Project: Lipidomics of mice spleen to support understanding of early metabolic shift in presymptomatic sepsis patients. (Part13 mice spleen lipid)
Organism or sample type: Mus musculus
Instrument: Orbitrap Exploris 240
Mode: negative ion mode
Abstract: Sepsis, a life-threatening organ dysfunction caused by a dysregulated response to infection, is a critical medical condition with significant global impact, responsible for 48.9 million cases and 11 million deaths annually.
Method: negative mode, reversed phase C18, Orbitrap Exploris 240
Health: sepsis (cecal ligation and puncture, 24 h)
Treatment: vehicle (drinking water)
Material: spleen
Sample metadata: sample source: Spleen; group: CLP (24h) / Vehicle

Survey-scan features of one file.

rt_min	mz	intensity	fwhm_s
6.63	626.202	1.8e5	5
6.63	589.202	1.7e5	3
6.64	599.228	4.5e5	6
6.64	248.849	2.8e5	5
6.64	365.883	1.6e5	9
6.65	215.868	8.7e5	7
6.65	560.212	4.5e5	5
6.65	508.876	2.5e5	5
6.65	624.206	2.3e5	5
6.65	502.859	1.9e5	7
6.65	638.834	1.8e5	3
6.66	221.025	1.3e6	9
6.66	610.254	1.0e6	6
6.66	325.184	7.5e5	7
6.66	239.949	7.3e5	7
6.66	311.169	7.0e5	7
6.66	242.943	6.4e5	10
6.66	953.121	6.3e5	8
6.66	225.897	6.0e5	7
6.66	530.269	4.3e5	5
6.66	440.889	4.2e5	16
6.66	486.280	3.9e5	5
6.66	339.200	3.9e5	6
6.66	514.275	3.7e5	5
6.66	248.960	3.5e5	6
6.66	297.153	3.3e5	7
6.66	566.247	3.3e5	5
6.66	887.671	3.0e5	5
6.66	554.221	2.8e5	5
6.66	372.901	2.8e5	7
6.66	575.357	2.7e5	5
6.66	570.846	2.7e5	6
6.66	485.273	2.7e5	5
6.66	609.258	2.7e5	5
6.66	246.852	2.6e5	6
6.66	231.918	2.4e5	7
6.66	940.575	2.4e5	4
6.66	563.334	2.4e5	7
6.66	620.282	1.7e5	4
6.66	576.863	1.7e5	4
6.66	597.304	1.7e5	7
6.66	942.572	1.7e5	4
6.67	421.226	9.6e5	5
6.67	590.333	6.0e5	6
6.67	217.865	5.2e5	7
6.67	288.936	4.2e5	8
6.67	931.678	3.7e5	5
6.67	241.946	2.2e5	6
6.67	519.327	1.7e5	4
6.67	291.200	1.7e5	5
6.69	531.350	8.1e5	5
6.69	545.346	5.7e5	6
6.69	885.548	2.3e5	7
6.69	239.903	2.0e5	7
6.69	530.353	1.9e5	5
6.69	240.059	1.7e5	10
6.70	879.213	5.4e5	14
6.70	877.126	4.7e5	7
6.70	968.174	3.3e5	7
6.70	967.173	3.1e5	8
6.70	491.359	2.0e5	12
6.70	371.065	1.7e5	14
6.71	313.078	7.6e5	12
6.71	737.536	5.3e5	8
6.71	881.211	1.7e5	10
6.72	227.495	3.3e5	4
6.72	297.047	2.4e5	12
6.72	799.525	2.2e5	7
6.72	764.555	2.2e5	9
6.73	892.488	2.4e5	9
6.74	815.552	1.2e6	8
6.74	877.523	6.2e5	8
6.74	945.510	3.3e5	8
6.74	883.539	3.0e5	8
6.74	805.523	2.2e5	7
6.77	962.079	7.0e5	6
6.77	819.067	1.8e5	12
6.77	880.152	1.8e5	4
6.77	804.197	1.6e5	11
6.78	932.132	4.3e5	12
6.78	952.050	3.9e5	6
6.78	949.176	2.7e5	22
6.78	799.138	2.3e5	16
6.78	855.132	2.2e5	5
6.78	803.195	1.8e5	10
6.78	853.135	1.7e5	5
6.80	909.550	8.6e5	7
6.80	933.126	5.7e5	9
6.80	229.874	2.4e5	35
6.80	854.135	1.6e5	6
6.81	986.533	2.0e5	7
6.81	271.921	1.6e5	24
6.82	249.978	1.3e6	3
6.82	235.926	1.3e6	3
6.82	738.507	6.7e5	7
6.82	976.132	4.2e5	10
6.82	966.103	3.4e5	22
6.82	818.066	2.9e5	14
6.82	205.988	2.7e5	3
6.82	231.931	2.5e5	9
